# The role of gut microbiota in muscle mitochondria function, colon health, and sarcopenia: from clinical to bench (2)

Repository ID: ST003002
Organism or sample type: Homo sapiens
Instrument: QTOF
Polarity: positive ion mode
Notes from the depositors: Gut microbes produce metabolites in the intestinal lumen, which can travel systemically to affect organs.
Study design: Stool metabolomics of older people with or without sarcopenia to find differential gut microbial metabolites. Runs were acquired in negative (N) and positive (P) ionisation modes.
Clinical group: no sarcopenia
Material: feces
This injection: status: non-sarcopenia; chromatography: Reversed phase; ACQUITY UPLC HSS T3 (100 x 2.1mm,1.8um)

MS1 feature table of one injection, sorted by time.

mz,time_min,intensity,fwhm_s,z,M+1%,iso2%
455.100,1.96,6.1e2,3,-,-,-
202.036,1.96,5.9e2,3,-,-,-
296.018,1.96,4.5e2,2,-,-,-
324.009,1.96,4.4e2,4,-,-,-
291.038,1.96,4.3e2,3,-,-,-
434.174,1.96,4.2e2,2,-,-,-
212.060,1.96,4.2e2,2,-,-,-
119.552,1.96,4.0e2,2,-,-,-
106.084,1.96,3.9e2,3,-,-,-
185.041,1.96,3.9e2,3,-,-,-
111.061,1.96,2.5e2,2,-,-,-
389.007,1.97,9.6e2,4,-,-,-
256.085,1.97,5.5e2,5,-,-,-
248.985,1.97,5.1e2,3,-,-,-
390.652,1.97,4.0e2,7,-,-,-
258.065,1.97,3.9e2,4,-,-,-
56.050,1.97,3.8e2,4,-,-,-
242.114,1.98,9.2e2,4,-,-,-
314.159,1.98,4.7e2,4,-,-,-
112.991,1.98,3.9e2,3,-,-,-
276.057,1.98,3.3e2,4,-,-,-
318.191,2.01,4.1e2,3,-,-,-
146.118,2.01,3.2e2,5,-,-,-
279.134,2.01,5.7e2,4,-,-,-
281.108,2.02,9.7e2,5,-,-,-
142.087,2.02,5.9e2,3,-,-,-
253.153,2.02,5.9e2,3,-,-,-
243.134,2.03,7.0e2,5,-,-,-
118.086,2.03,6.8e2,6,-,-,-
346.221,2.03,3.4e2,3,-,-,-
170.997,2.04,4.3e2,3,-,-,-
245.100,2.05,4.5e2,2,-,-,-
126.999,2.06,3.4e2,14,-,-,-
258.066,2.06,6.2e2,3,-,-,-
176.989,2.07,9.0e2,19,-,-,-
122.964,2.07,5.3e2,61,-,-,-
191.023,2.07,5.2e2,63,-,-,-
200.023,2.07,4.1e2,25,-,-,-
78.023,2.07,3.3e2,18,-,-,-
235.107,2.07,2.9e2,4,-,-,-
56.966,2.08,3.9e2,11,-,-,-
251.974,2.08,3.8e2,8,-,-,-
86.061,2.08,2.6e2,8,-,-,-
156.978,2.09,4.5e2,26,-,-,-
70.993,2.09,3.2e2,3,-,-,-
91.015,2.10,3.5e2,17,-,-,-
159.970,2.10,3.3e2,8,-,-,-
136.062,2.10,2.9e2,5,-,-,-
331.949,2.10,4.4e2,41,-,-,-
70.030,2.10,3.8e2,2,-,-,-
196.097,2.10,3.4e2,2,-,-,-
409.146,2.11,7.7e2,3,-,-,-
136.922,2.11,4.6e2,54,-,-,-
253.117,2.11,3.2e2,2,-,-,-
115.954,2.11,3.2e2,21,-,-,-
161.012,2.11,2.7e2,7,-,-,-
132.958,2.12,3.9e2,11,-,-,-
142.954,2.12,3.5e2,8,-,-,-
96.962,2.12,3.3e2,3,-,-,-
111.984,2.13,4.3e2,38,-,-,-
271.081,2.14,5.8e2,4,-,-,-
109.028,2.14,5.0e2,2,-,-,-
272.937,2.14,4.4e2,49,-,-,-
101.008,2.14,4.4e2,13,-,-,-
128.951,2.14,4.1e2,19,-,-,-
237.159,2.14,3.8e2,2,-,-,-
281.147,2.14,2.6e2,4,-,-,-
280.128,2.14,2.4e2,3,-,-,-
145.049,2.15,4.8e2,3,-,-,-
81.017,2.15,4.8e2,18,-,-,-
74.932,2.15,3.2e2,8,-,-,-
190.086,2.17,3.8e2,6,-,-,-
253.152,2.18,9.6e2,4,-,-,-
223.107,2.18,8.7e2,4,-,-,-
69.995,2.18,7.7e2,24,-,-,-
302.197,2.18,5.1e2,3,-,-,-
197.080,2.18,4.0e2,16,-,-,-
100.944,2.19,3.9e2,15,-,-,-
457.130,2.19,3.8e2,2,-,-,-
215.990,2.19,3.1e2,9,-,-,-
141.091,2.20,4.0e2,9,-,-,-
158.020,2.20,2.6e2,4,-,-,-
169.085,2.20,5.0e2,27,-,-,-
155.070,2.20,4.0e2,12,-,-,-
259.940,2.20,3.1e2,12,-,-,-
83.050,2.21,6.3e2,3,-,-,-
218.043,2.21,3.6e2,2,-,-,-
255.134,2.22,8.6e2,3,-,-,-
270.193,2.22,5.7e2,5,-,-,-
181.086,2.22,4.5e2,17,-,-,-
93.034,2.22,2.8e2,3,-,-,-
137.061,2.22,2.5e2,3,-,-,-
53.020,2.23,6.6e2,71,-,-,-
208.133,2.23,5.8e2,3,-,-,-
175.122,2.23,4.9e2,2,-,-,-
220.118,2.23,3.9e2,2,-,-,-
136.062,2.23,3.0e2,3,-,-,-
283.167,2.24,3.2e2,2,-,-,-
70.992,2.24,3.1e2,6,-,-,-
56.966,2.24,3.0e2,6,-,-,-
116.070,2.25,4.2e2,14,-,-,-
267.133,2.25,4.0e2,2,-,-,-
239.089,2.25,3.1e2,8,-,-,-
125.107,2.26,9.3e2,3,-,-,-
162.055,2.26,7.4e2,4,-,-,-
70.065,2.26,6.2e2,5,-,-,-
282.120,2.26,5.2e2,2,-,-,-
223.085,2.26,4.5e2,2,-,-,-
304.177,2.27,9.6e2,4,-,-,-
127.075,2.27,5.7e2,16,-,-,-
81.033,2.27,5.3e2,16,-,-,-
208.061,2.27,4.7e2,2,-,-,-
209.125,2.28,4.1e2,2,-,-,-
259.939,2.28,3.8e2,15,-,-,-
71.953,2.29,5.9e2,35,-,-,-
97.065,2.29,3.3e2,13,-,-,-
84.045,2.29,2.6e2,4,-,-,-
80.948,2.29,2.4e2,2,-,-,-
103.055,2.30,6.4e2,2,-,-,-
181.096,2.30,4.2e2,2,-,-,-
155.070,2.30,3.2e2,2,-,-,-
193.084,2.30,3.1e2,11,-,-,-
254.118,2.31,6.4e2,3,-,-,-
253.128,2.31,5.6e2,2,-,-,-
87.045,2.31,4.1e2,5,-,-,-
68.995,2.32,8.2e2,60,-,-,-
266.162,2.33,4.9e2,8,-,-,-
314.091,2.33,4.5e2,2,-,-,-
122.036,2.34,4.2e2,8,-,-,-
179.070,2.34,4.1e2,14,-,-,-
158.020,2.34,3.2e2,5,-,-,-
94.041,2.35,8.3e2,9,-,-,-
209.122,2.35,5.9e2,4,-,-,-
150.085,2.35,5.9e2,3,-,-,-
295.129,2.35,4.4e2,4,-,-,-
312.154,2.35,4.1e2,6,-,-,-
296.149,2.36,5.1e2,3,-,-,-
126.999,2.36,2.7e2,2,-,-,-
144.081,2.37,5.2e2,3,-,-,-
303.063,2.37,2.8e2,2,-,-,-
146.060,2.38,8.8e2,3,-,-,-
89.060,2.39,8.4e2,3,-,-,-
133.086,2.39,6.0e2,2,-,-,-
300.159,2.40,6.8e2,4,-,-,-
146.118,2.40,5.8e2,7,-,-,-
130.065,2.40,4.5e2,4,-,-,-
159.091,2.40,3.7e2,3,-,-,-
75.026,2.42,5.1e2,2,-,-,-
141.006,2.42,3.9e2,37,-,-,-
114.067,2.42,3.9e2,15,-,-,-
85.029,2.42,2.6e2,3,-,-,-
281.112,2.43,8.3e2,3,-,-,-
118.066,2.43,6.3e2,4,-,-,-
119.073,2.43,5.8e2,2,-,-,-
279.206,2.44,7.1e2,3,-,-,-
121.029,2.44,6.2e2,4,-,-,-
213.043,2.44,5.4e2,2,-,-,-
263.139,2.44,4.7e2,3,-,-,-
70.992,2.44,2.8e2,5,-,-,-
132.102,2.44,2.3e2,3,-,-,-
201.076,2.46,4.3e2,2,-,-,-
232.097,2.48,4.6e2,2,-,-,-
67.055,2.48,4.2e2,2,-,-,-
115.956,2.48,2.9e2,9,-,-,-
127.075,2.49,6.5e2,53,-,-,-
187.096,2.49,6.2e2,3,-,-,-
237.132,2.49,5.2e2,2,-,-,-
85.065,2.49,4.2e2,2,-,-,-
95.086,2.49,3.9e2,10,-,-,-
56.966,2.50,2.9e2,5,-,-,-
316.175,2.50,3.5e2,3,-,-,-
312.128,2.50,3.3e2,2,-,-,-
157.085,2.51,3.7e2,4,-,-,-
277.092,2.52,7.5e2,3,-,-,-
303.170,2.52,4.1e2,2,-,-,-
123.081,2.52,2.8e2,4,-,-,-
118.086,2.53,5.5e2,5,-,-,-
181.086,2.53,4.5e2,54,-,-,-
91.015,2.53,2.8e2,6,-,-,-
183.101,2.54,9.2e2,6,-,-,-
199.095,2.54,4.7e2,47,-,-,-
178.133,2.54,4.3e2,5,-,-,-
263.142,2.54,3.3e2,2,-,-,-
155.070,2.55,4.8e2,17,-,-,-
71.050,2.55,3.7e2,8,-,-,-
239.089,2.55,3.6e2,12,-,-,-
239.126,2.55,3.4e2,15,-,-,-
139.075,2.55,6.0e2,21,-,-,-
120.081,2.55,5.5e2,4,-,-,-
153.980,2.55,3.1e2,2,-,-,-
314.207,2.57,3.5e2,2,-,-,-
295.115,2.57,3.0e2,9,-,-,-
211.058,2.58,5.3e2,3,-,-,-
326.038,2.59,4.4e2,3,-,-,-
111.044,2.59,3.5e2,12,-,-,-
317.149,2.59,2.8e2,2,-,-,-
181.061,2.60,7.9e2,3,-,-,-
281.148,2.60,4.8e2,3,-,-,-
151.039,2.60,4.1e2,2,-,-,-
128.951,2.60,2.8e2,11,-,-,-
